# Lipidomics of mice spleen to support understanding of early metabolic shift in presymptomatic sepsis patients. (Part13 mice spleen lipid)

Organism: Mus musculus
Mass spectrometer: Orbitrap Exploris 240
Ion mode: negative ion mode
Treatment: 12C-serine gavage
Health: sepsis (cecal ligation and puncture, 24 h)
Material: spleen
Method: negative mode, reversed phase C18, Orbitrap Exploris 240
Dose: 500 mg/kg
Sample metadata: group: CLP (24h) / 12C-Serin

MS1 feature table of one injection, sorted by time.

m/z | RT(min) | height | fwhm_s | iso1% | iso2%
217.866 | 6.64 | 5.5e5 | 7 | - | -
544.194 | 6.64 | 5.1e5 | 6 | 41 | -
229.921 | 6.64 | 3.9e5 | 6 | - | -
624.205 | 6.64 | 3.3e5 | 5 | - | -
231.918 | 6.64 | 2.9e5 | 5 | - | -
248.849 | 6.64 | 2.4e5 | 6 | - | -
343.994 | 6.64 | 1.8e5 | 8 | - | -
626.202 | 6.64 | 1.8e5 | 4 | - | -
246.852 | 6.64 | 1.7e5 | 5 | - | -
352.854 | 6.64 | 1.6e5 | 6 | - | -
599.229 | 6.65 | 4.4e5 | 6 | - | -
560.212 | 6.65 | 4.3e5 | 6 | - | -
440.889 | 6.65 | 3.8e5 | 8 | - | -
955.120 | 6.65 | 3.3e5 | 7 | 38 | -
954.122 | 6.65 | 3.2e5 | 8 | - | -
609.257 | 6.65 | 2.8e5 | 5 | - | -
604.220 | 6.65 | 2.0e5 | 5 | - | -
227.894 | 6.65 | 1.9e5 | 7 | - | -
252.927 | 6.65 | 1.7e5 | 4 | - | -
940.574 | 6.65 | 1.4e5 | 5 | 71 | -
321.904 | 6.65 | 1.2e5 | 6 | - | -
421.226 | 6.66 | 8.1e5 | 6 | 24 | -
249.978 | 6.66 | 7.4e5 | 9 | - | -
239.949 | 6.66 | 6.8e5 | 7 | - | -
225.897 | 6.66 | 5.1e5 | 7 | - | -
288.936 | 6.66 | 4.3e5 | 9 | 18 | -
887.671 | 6.66 | 3.2e5 | 5 | - | -
241.946 | 6.66 | 2.7e5 | 6 | - | -
563.334 | 6.66 | 2.6e5 | 7 | 35 | -
566.246 | 6.66 | 2.6e5 | 5 | 35 | -
931.678 | 6.66 | 2.6e5 | 5 | - | -
378.918 | 6.66 | 2.3e5 | 6 | - | -
508.876 | 6.66 | 2.2e5 | 6 | - | -
502.860 | 6.66 | 2.1e5 | 6 | - | -
434.872 | 6.66 | 1.8e5 | 6 | - | -
248.900 | 6.66 | 1.7e5 | 5 | - | -
620.282 | 6.66 | 1.5e5 | 5 | - | -
309.174 | 6.66 | 1.3e5 | 5 | - | -
610.253 | 6.67 | 8.8e5 | 5 | 40 | 33
311.169 | 6.67 | 7.5e5 | 6 | 20 | -
531.350 | 6.67 | 7.2e5 | 5 | 30 | -
325.184 | 6.67 | 6.7e5 | 6 | 23 | -
235.926 | 6.67 | 6.1e5 | 10 | - | -
242.943 | 6.67 | 6.0e5 | 8 | - | -
590.333 | 6.67 | 5.4e5 | 7 | - | -
297.153 | 6.67 | 3.8e5 | 10 | - | -
339.199 | 6.67 | 3.5e5 | 6 | 21 | -
486.280 | 6.67 | 3.1e5 | 5 | 33 | -
514.275 | 6.67 | 3.0e5 | 5 | 49 | -
530.270 | 6.67 | 2.8e5 | 5 | 42 | -
239.903 | 6.67 | 2.1e5 | 12 | - | -
265.148 | 6.67 | 1.9e5 | 4 | - | -
277.184 | 6.67 | 1.8e5 | 6 | - | -
205.988 | 6.67 | 1.7e5 | 8 | - | -
598.230 | 6.67 | 1.4e5 | 4 | - | -
574.361 | 6.67 | 1.3e5 | 5 | - | -
953.122 | 6.69 | 2.8e5 | 9 | - | -
575.357 | 6.69 | 2.6e5 | 5 | 29 | -
248.960 | 6.69 | 2.4e5 | 6 | - | -
544.350 | 6.69 | 2.2e5 | 5 | - | -
877.126 | 6.69 | 2.0e5 | 7 | 89 | 77
485.273 | 6.69 | 1.9e5 | 5 | - | -
519.327 | 6.69 | 1.4e5 | 5 | - | -
545.346 | 6.70 | 4.2e5 | 6 | 37 | -
879.213 | 6.70 | 3.8e5 | 12 | - | -
554.221 | 6.70 | 1.9e5 | 5 | - | -
597.304 | 6.70 | 1.9e5 | 6 | 34 | -
530.353 | 6.70 | 1.7e5 | 5 | - | -
878.215 | 6.71 | 4.1e5 | 14 | - | -
885.548 | 6.71 | 2.2e5 | 7 | 49 | -
967.173 | 6.71 | 1.5e5 | 8 | 96 | 84
297.047 | 6.71 | 1.4e5 | 10 | - | -
737.536 | 6.72 | 5.4e5 | 9 | 46 | 41
1007.480 | 6.73 | 1.4e5 | 8 | 50 | -
313.078 | 6.74 | 4.7e5 | 14 | - | -
945.510 | 6.74 | 3.9e5 | 8 | 47 | 15
764.555 | 6.74 | 2.3e5 | 8 | - | -
1013.496 | 6.74 | 1.9e5 | 8 | 43 | 26
960.475 | 6.74 | 1.4e5 | 8 | - | -
1075.468 | 6.74 | 1.3e5 | 7 | 59 | 31
892.488 | 6.75 | 2.4e5 | 10 | 85 | -
799.525 | 6.75 | 2.1e5 | 7 | - | -
491.359 | 6.75 | 1.9e5 | 13 | - | -
877.523 | 6.76 | 7.2e5 | 8 | 51 | 14
883.539 | 6.77 | 3.2e5 | 8 | 47 | -
961.481 | 6.77 | 1.3e5 | 8 | - | -
727.107 | 6.78 | 6.8e5 | 6 | 74 | 56
828.094 | 6.78 | 1.9e5 | 9 | 62 | -
976.132 | 6.78 | 1.9e5 | 8 | - | -
1450.132 | 6.78 | 1.4e5 | 6 | - | -
831.527 | 6.78 | 1.3e5 | 8 | - | -
909.549 | 6.79 | 7.4e5 | 6 | 50 | 21
962.080 | 6.79 | 2.9e5 | 6 | 82 | 64
933.127 | 6.80 | 2.8e5 | 9 | 71 | 47
952.051 | 6.80 | 1.8e5 | 6 | 65 | 94
968.102 | 6.80 | 1.7e5 | 23 | - | -
980.517 | 6.82 | 2.9e5 | 8 | 52 | 31
231.932 | 6.82 | 2.0e5 | 10 | - | -
352.853 | 6.82 | 1.5e5 | 3 | - | -
947.177 | 6.83 | 2.1e5 | 22 | 77 | -
840.531 | 6.83 | 1.7e5 | 8 | 52 | 49
977.132 | 6.83 | 1.5e5 | 8 | 85 | 43
918.547 | 6.84 | 4.8e5 | 8 | 57 | 28
803.104 | 6.85 | 6.3e5 | 12 | 81 | 64
204.974 | 6.85 | 1.6e5 | 28 | - | -
1039.079 | 6.86 | 2.0e5 | 11 | 96 | 56
966.104 | 6.86 | 1.9e5 | 16 | 69 | -
1048.505 | 6.86 | 1.6e5 | 7 | 59 | 33
958.073 | 6.86 | 1.3e5 | 16 | - | -
956.151 | 6.87 | 2.8e5 | 9 | 85 | 74
929.132 | 6.87 | 2.6e5 | 11 | 91 | -
770.512 | 6.88 | 1.0e6 | 7 | 48 | 18
1007.148 | 6.88 | 7.1e5 | 11 | 80 | 76
931.132 | 6.88 | 3.2e5 | 11 | 70 | -
1030.048 | 6.89 | 3.4e5 | 9 | 63 | 39
1011.130 | 6.89 | 2.6e5 | 9 | 55 | 29
1038.078 | 6.89 | 2.5e5 | 10 | - | -
740.505 | 6.89 | 1.2e5 | 11 | 33 | -
1020.018 | 6.90 | 1.2e5 | 7 | 72 | 65
1028.050 | 6.91 | 3.1e5 | 10 | 81 | -
818.516 | 6.91 | 3.1e5 | 8 | 49 | 15
880.486 | 6.93 | 1.8e5 | 9 | 44 | -
207.837 | 6.95 | 4.3e5 | 25 | - | -
341.049 | 6.95 | 2.8e5 | 30 | 14 | -
303.939 | 6.95 | 1.3e5 | 16 | - | -
263.889 | 6.97 | 1.6e5 | 28 | - | -
205.840 | 6.98 | 3.8e5 | 24 | - | -
261.892 | 6.98 | 2.5e5 | 30 | - | -
209.834 | 6.98 | 1.3e5 | 24 | - | -
810.528 | 7.00 | 3.1e5 | 9 | 53 | 15
967.173 | 7.01 | 1.5e5 | 15 | 90 | 75
257.819 | 7.02 | 2.2e5 | 21 | - | -
788.523 | 7.02 | 2.0e5 | 9 | 57 | 20
850.623 | 7.02 | 1.4e5 | 8 | 43 | -
221.842 | 7.05 | 6.0e5 | 30 | - | -
877.124 | 7.05 | 1.9e5 | 12 | 75 | 66
856.510 | 7.06 | 5.0e5 | 9 | 54 | 16
255.822 | 7.06 | 2.6e5 | 18 | - | -
918.481 | 7.07 | 3.8e5 | 9 | 53 | 16
986.468 | 7.07 | 2.2e5 | 8 | 44 | 20
924.498 | 7.07 | 1.8e5 | 9 | 59 | 16
219.845 | 7.08 | 8.6e5 | 31 | - | -
492.109 | 7.08 | 2.2e5 | 22 | 22 | 82
836.581 | 7.09 | 5.9e5 | 9 | 55 | -
979.450 | 7.09 | 1.6e5 | 9 | 55 | -
734.497 | 7.09 | 1.5e5 | 9 | - | -
902.591 | 7.10 | 4.6e5 | 8 | 51 | 13
773.580 | 7.10 | 1.9e5 | 8 | 66 | 13
766.515 | 7.17 | 2.8e5 | 8 | - | -
974.488 | 7.17 | 2.6e5 | 8 | 56 | -
828.507 | 7.17 | 1.6e5 | 8 | 51 | -
906.502 | 7.18 | 5.0e5 | 8 | 44 | 17
888.059 | 7.18 | 4.0e5 | 6 | 64 | 73
701.297 | 7.18 | 3.5e5 | 7 | 51 | 30
886.060 | 7.18 | 3.4e5 | 5 | 56 | -
859.198 | 7.18 | 3.4e5 | 6 | 82 | 72
863.160 | 7.18 | 2.8e5 | 9 | - | -
710.193 | 7.18 | 2.5e5 | 6 | 51 | 94
920.168 | 7.18 | 2.2e5 | 6 | 89 | 84
930.199 | 7.18 | 1.7e5 | 7 | 86 | 62
937.177 | 7.18 | 1.6e5 | 7 | 74 | 63
901.245 | 7.18 | 1.3e5 | 6 | 81 | 43
1036.461 | 7.18 | 1.3e5 | 8 | 41 | -
793.534 | 7.18 | 1.3e5 | 8 | 66 | -
844.531 | 7.19 | 8.5e5 | 8 | 49 | 15
720.222 | 7.19 | 5.4e5 | 7 | 58 | 53
730.251 | 7.19 | 3.4e5 | 8 | 62 | 23
956.101 | 7.19 | 3.1e5 | 7 | 87 | 84
912.518 | 7.19 | 2.7e5 | 8 | 43 | 17
815.232 | 7.19 | 2.4e5 | 6 | 65 | 61
946.070 | 7.19 | 1.8e5 | 7 | 75 | 107
904.125 | 7.19 | 1.6e5 | 7 | 80 | -
966.129 | 7.20 | 1.5e5 | 6 | 47 | 49
732.497 | 7.20 | 1.5e5 | 7 | 40 | -
767.519 | 7.20 | 1.2e5 | 9 | - | -
931.147 | 7.21 | 1.5e5 | 7 | 86 | 91
768.515 | 7.21 | 1.4e5 | 7 | - | -
864.162 | 7.22 | 2.4e5 | 8 | 81 | 38
727.107 | 7.23 | 2.4e5 | 10 | 74 | 59
585.329 | 7.24 | 6.0e5 | 14 | 51 | 25
893.154 | 7.24 | 5.7e5 | 12 | 88 | 76
817.158 | 7.24 | 5.5e5 | 9 | 66 | 62
736.492 | 7.24 | 3.3e5 | 8 | 52 | -
1083.495 | 7.25 | 3.8e5 | 7 | 59 | 25
1021.523 | 7.25 | 3.5e5 | 7 | 61 | 17
803.103 | 7.25 | 2.3e5 | 7 | 74 | -
943.506 | 7.25 | 2.0e5 | 6 | 54 | 41
421.226 | 7.25 | 1.7e5 | 18 | - | -
969.510 | 7.25 | 1.6e5 | 8 | 87 | -
1151.478 | 7.25 | 1.4e5 | 8 | 59 | 49
1005.492 | 7.25 | 1.3e5 | 7 | 57 | -
1015.507 | 7.26 | 7.9e5 | 8 | 57 | 19
861.551 | 7.28 | 3.0e5 | 8 | 51 | -
1001.518 | 7.28 | 2.6e5 | 7 | 51 | 21
983.518 | 7.28 | 2.2e5 | 7 | 53 | -
1030.467 | 7.28 | 1.8e5 | 7 | 44 | -
984.466 | 7.28 | 1.5e5 | 8 | - | -
1052.451 | 7.28 | 1.3e5 | 7 | - | -
491.359 | 7.29 | 2.8e5 | 13 | 38 | -
801.126 | 7.29 | 1.3e5 | 7 | 77 | -
879.214 | 7.30 | 2.0e5 | 11 | 55 | 27
985.471 | 7.30 | 1.9e5 | 7 | - | -
297.047 | 7.30 | 1.8e5 | 10 | - | -
371.065 | 7.31 | 1.4e5 | 9 | 27 | 28
1085.475 | 7.31 | 1.4e5 | 9 | - | -
1028.233 | 7.32 | 1.6e5 | 6 | 88 | 67
1027.230 | 7.32 | 1.5e5 | 7 | - | -
941.543 | 7.32 | 1.3e5 | 8 | - | -
892.464 | 7.33 | 3.8e5 | 8 | 44 | -
877.215 | 7.33 | 2.4e5 | 13 | - | -
878.216 | 7.33 | 2.2e5 | 12 | - | -
685.481 | 7.33 | 1.7e5 | 20 | 46 | -
898.481 | 7.33 | 1.4e5 | 11 | - | -
830.494 | 7.34 | 5.5e5 | 8 | 47 | -
1024.504 | 7.34 | 4.2e5 | 11 | 60 | 25
760.513 | 7.34 | 4.1e5 | 15 | 52 | -
1086.475 | 7.34 | 1.8e5 | 11 | - | -
889.251 | 7.34 | 1.5e5 | 6 | - | -
890.251 | 7.34 | 1.5e5 | 5 | 64 | -
956.517 | 7.35 | 9.5e5 | 9 | 55 | 17
816.531 | 7.35 | 6.9e5 | 10 | 42 | 37
803.195 | 7.35 | 4.3e5 | 10 | 73 | 56
878.523 | 7.35 | 3.4e5 | 8 | 45 | -
843.549 | 7.35 | 2.8e5 | 12 | - | -
910.522 | 7.35 | 2.4e5 | 9 | - | -
960.453 | 7.35 | 1.5e5 | 10 | 54 | -
1031.537 | 7.35 | 1.5e5 | 9 | 61 | -
962.534 | 7.36 | 4.2e5 | 9 | 47 | 19
1092.494 | 7.36 | 1.8e5 | 10 | - | -
884.518 | 7.37 | 2.3e5 | 9 | - | -
1017.485 | 7.37 | 1.7e5 | 9 | - | -
911.570 | 7.38 | 4.3e5 | 7 | 54 | 20
940.540 | 7.38 | 1.7e5 | 10 | - | -
946.494 | 7.38 | 1.6e5 | 11 | 51 | -
217.866 | 7.41 | 2.2e5 | 10 | - | -
967.173 | 7.41 | 1.2e5 | 9 | 78 | 62
812.581 | 7.42 | 1.4e5 | 8 | 62 | -
256.955 | 7.43 | 7.9e5 | 81 | - | -
210.950 | 7.44 | 9.1e5 | 79 | - | -
720.497 | 7.44 | 4.8e5 | 8 | 50 | 16
814.500 | 7.44 | 1.4e5 | 7 | - | -
228.960 | 7.44 | 1.3e5 | 47 | - | -
219.845 | 7.45 | 6.3e5 | 9 | - | -
205.840 | 7.45 | 2.8e5 | 7 | - | -
229.921 | 7.45 | 2.1e5 | 9 | - | -
261.892 | 7.45 | 1.8e5 | 9 | - | -
257.819 | 7.45 | 1.3e5 | 8 | - | -
221.842 | 7.46 | 4.6e5 | 9 | - | -
207.837 | 7.46 | 3.1e5 | 9 | - | -
492.109 | 7.46 | 1.7e5 | 10 | 26 | -
502.137 | 7.47 | 3.2e5 | 8 | 28 | 58
494.106 | 7.47 | 1.9e5 | 10 | - | -
204.974 | 7.47 | 1.6e5 | 8 | - | -
494.245 | 7.47 | 1.6e5 | 62 | - | -
252.997 | 7.47 | 1.5e5 | 11 | - | -
440.888 | 7.47 | 1.4e5 | 10 | - | -
308.908 | 7.47 | 1.3e5 | 12 | - | -
231.917 | 7.47 | 1.3e5 | 12 | - | -
242.943 | 7.48 | 2.4e5 | 9 | - | -
215.868 | 7.49 | 3.1e5 | 10 | - | -
842.547 | 7.50 | 2.6e5 | 11 | - | -
970.083 | 7.50 | 1.8e5 | 5 | 86 | -
815.504 | 7.50 | 1.7e5 | 7 | - | -
914.027 | 7.50 | 1.5e5 | 3 | - | -
923.078 | 7.52 | 9.8e5 | 6 | - | -
922.076 | 7.52 | 9.7e5 | 6 | - | -
952.051 | 7.52 | 2.8e5 | 6 | 78 | 98
930.111 | 7.52 | 2.5e5 | 6 | - | -
839.185 | 7.52 | 1.8e5 | 9 | - | -
918.205 | 7.52 | 1.7e5 | 7 | - | -
201.071 | 7.52 | 1.6e5 | 10 | - | -
960.052 | 7.52 | 1.4e5 | 4 | - | -
920.205 | 7.52 | 1.3e5 | 6 | - | -
920.562 | 7.53 | 6.9e5 | 10 | 66 | -
859.185 | 7.53 | 5.3e5 | 7 | 79 | 72
892.172 | 7.53 | 3.0e5 | 7 | - | -
918.481 | 7.53 | 2.4e5 | 10 | 68 | -
968.088 | 7.53 | 2.2e5 | 7 | - | -
982.088 | 7.53 | 1.9e5 | 7 | 95 | 64
772.528 | 7.53 | 1.8e5 | 9 | 69 | -
811.127 | 7.53 | 1.6e5 | 6 | - | -
857.124 | 7.53 | 1.3e5 | 14 | - | -
962.080 | 7.54 | 4.3e5 | 9 | 84 | 76
955.122 | 7.54 | 3.6e5 | 10 | 67 | -
856.510 | 7.54 | 3.6e5 | 9 | 54 | -
853.135 | 7.54 | 2.9e5 | 6 | 66 | -
749.526 | 7.54 | 1.5e5 | 10 | - | -
955.451 | 7.54 | 1.5e5 | 11 | - | -
653.088 | 7.55 | 4.3e5 | 8 | 62 | -
982.533 | 7.55 | 3.6e5 | 10 | 77 | -
988.550 | 7.55 | 2.3e5 | 11 | - | -
655.066 | 7.55 | 2.2e5 | 5 | - | -
1050.520 | 7.55 | 1.9e5 | 9 | 86 | -
890.161 | 7.55 | 1.5e5 | 5 | - | -
904.537 | 7.55 | 1.4e5 | 10 | - | -
206.966 | 7.55 | 1.3e5 | 7 | - | -
893.156 | 7.56 | 8.8e5 | 8 | 72 | 62
580.495 | 7.56 | 8.4e5 | 8 | 44 | -
203.087 | 7.56 | 6.6e5 | 13 | - | -
648.481 | 7.56 | 4.3e5 | 7 | 37 | -
894.481 | 7.56 | 4.1e5 | 8 | 52 | -
744.052 | 7.56 | 3.5e5 | 7 | 70 | -
671.100 | 7.56 | 2.9e5 | 6 | - | -
833.514 | 7.56 | 2.6e5 | 8 | - | -
744.069 | 7.56 | 2.4e5 | 5 | - | -
744.209 | 7.56 | 2.4e5 | 3 | - | -
672.101 | 7.56 | 2.0e5 | 6 | - | -
673.098 | 7.56 | 2.0e5 | 7 | - | -
803.104 | 7.56 | 1.7e5 | 9 | 82 | -
567.088 | 7.56 | 1.5e5 | 5 | - | -
597.485 | 7.56 | 1.5e5 | 8 | - | -
880.153 | 7.56 | 1.5e5 | 7 | 75 | 89
811.482 | 7.56 | 1.4e5 | 7 | - | -
900.498 | 7.56 | 1.4e5 | 10 | - | -
931.152 | 7.57 | 4.6e5 | 7 | 55 | -
734.534 | 7.57 | 4.2e5 | 7 | 42 | -
203.074 | 7.57 | 2.9e5 | 9 | - | -
855.132 | 7.57 | 2.7e5 | 7 | 66 | -
570.466 | 7.57 | 2.5e5 | 6 | - | -
962.469 | 7.57 | 1.6e5 | 9 | 58 | -
969.172 | 7.57 | 1.6e5 | 9 | - | -
922.568 | 7.57 | 1.5e5 | 8 | - | -
924.493 | 7.57 | 1.4e5 | 9 | - | -
953.122 | 7.58 | 4.7e5 | 8 | 91 | -
832.511 | 7.59 | 4.7e5 | 9 | - | -
916.539 | 7.60 | 2.1e5 | 10 | - | -
994.491 | 7.60 | 1.9e5 | 14 | - | -
814.541 | 7.60 | 1.5e5 | 9 | - | -
736.533 | 7.60 | 1.5e5 | 6 | - | -
685.150 | 7.61 | 3.6e5 | 9 | - | -
686.151 | 7.61 | 2.9e5 | 7 | 65 | -
1007.536 | 7.61 | 2.0e5 | 10 | - | -
879.122 | 7.61 | 1.8e5 | 9 | - | -
923.498 | 7.61 | 1.4e5 | 10 | - | -
1001.508 | 7.62 | 3.0e5 | 14 | - | -
886.519 | 7.62 | 2.6e5 | 11 | 76 | -
795.533 | 7.62 | 1.9e5 | 10 | - | -
792.531 | 7.64 | 8.6e5 | 10 | 45 | -
834.566 | 7.64 | 2.4e5 | 9 | 56 | -
989.492 | 7.64 | 1.5e5 | 5 | - | -
1014.089 | 7.64 | 1.3e5 | 6 | - | -
505.051 | 7.65 | 5.4e5 | 7 | - | -
854.522 | 7.65 | 4.8e5 | 10 | 48 | -
860.518 | 7.65 | 3.2e5 | 13 | - | -
878.124 | 7.65 | 1.8e5 | 5 | - | -
948.490 | 7.65 | 1.8e5 | 12 | 85 | 77
917.542 | 7.65 | 1.7e5 | 7 | 56 | -
593.122 | 7.66 | 1.0e6 | 8 | 56 | -
796.166 | 7.66 | 8.3e5 | 8 | - | -
757.191 | 7.66 | 7.9e5 | 7 | 62 | 53
1000.504 | 7.66 | 6.0e5 | 12 | - | -
938.535 | 7.66 | 5.6e5 | 11 | 62 | -
830.194 | 7.66 | 4.2e5 | 7 | 75 | -
819.550 | 7.66 | 4.2e5 | 10 | 43 | -
641.106 | 7.66 | 3.6e5 | 5 | 44 | -
506.051 | 7.66 | 2.9e5 | 5 | - | -
1062.476 | 7.66 | 2.8e5 | 12 | 54 | -
922.494 | 7.66 | 2.5e5 | 10 | - | -
507.050 | 7.66 | 2.1e5 | 5 | - | -
967.174 | 7.66 | 1.7e5 | 8 | 81 | -
1008.541 | 7.66 | 1.6e5 | 8 | - | -
1002.510 | 7.66 | 1.5e5 | 6 | - | -
849.084 | 7.66 | 1.4e5 | 8 | - | -
848.087 | 7.66 | 1.4e5 | 7 | - | -
445.085 | 7.67 | 4.6e5 | 7 | 37 | 27
952.095 | 7.67 | 3.5e5 | 8 | 72 | 53
794.530 | 7.67 | 3.4e5 | 10 | - | -
1068.493 | 7.67 | 2.3e5 | 11 | - | -
1061.474 | 7.67 | 1.9e5 | 10 | - | -
954.508 | 7.67 | 1.6e5 | 12 | 55 | -
828.196 | 7.67 | 1.6e5 | 7 | - | -
1006.523 | 7.67 | 1.5e5 | 13 | - | -
936.539 | 7.67 | 1.3e5 | 14 | - | -
607.328 | 7.67 | 1.3e5 | 25 | - | -
900.120 | 7.68 | 3.6e5 | 7 | 62 | -
993.486 | 7.68 | 3.1e5 | 10 | - | -
231.932 | 7.68 | 3.1e5 | 9 | - | -
916.164 | 7.68 | 2.4e5 | 5 | - | -
917.166 | 7.68 | 2.3e5 | 5 | - | -
1130.463 | 7.68 | 2.1e5 | 11 | 50 | -
990.480 | 7.68 | 1.7e5 | 12 | 73 | 43
522.195 | 7.68 | 1.4e5 | 31 | - | -
820.188 | 7.69 | 6.2e5 | 7 | 72 | 64
829.193 | 7.69 | 5.3e5 | 8 | - | -
797.164 | 7.69 | 4.7e5 | 9 | 50 | 29
862.516 | 7.69 | 1.4e5 | 5 | - | -
858.525 | 7.70 | 1.5e5 | 11 | 73 | -
847.086 | 7.70 | 1.4e5 | 7 | - | -
920.499 | 7.70 | 1.3e5 | 9 | - | -
373.045 | 7.70 | 1.3e5 | 8 | - | -
1069.496 | 7.70 | 1.2e5 | 13 | - | -
823.185 | 7.71 | 1.9e5 | 8 | 53 | -
884.054 | 7.72 | 3.8e5 | 6 | 58 | 50
882.055 | 7.72 | 3.1e5 | 7 | 79 | -
688.492 | 7.73 | 5.7e5 | 9 | 43 | -
252.997 | 7.74 | 1.7e5 | 22 | - | -
341.049 | 7.76 | 2.9e5 | 18 | - | -
261.892 | 7.77 | 2.3e5 | 16 | - | -
219.845 | 7.78 | 7.3e5 | 16 | - | -
255.822 | 7.78 | 1.7e5 | 14 | - | -
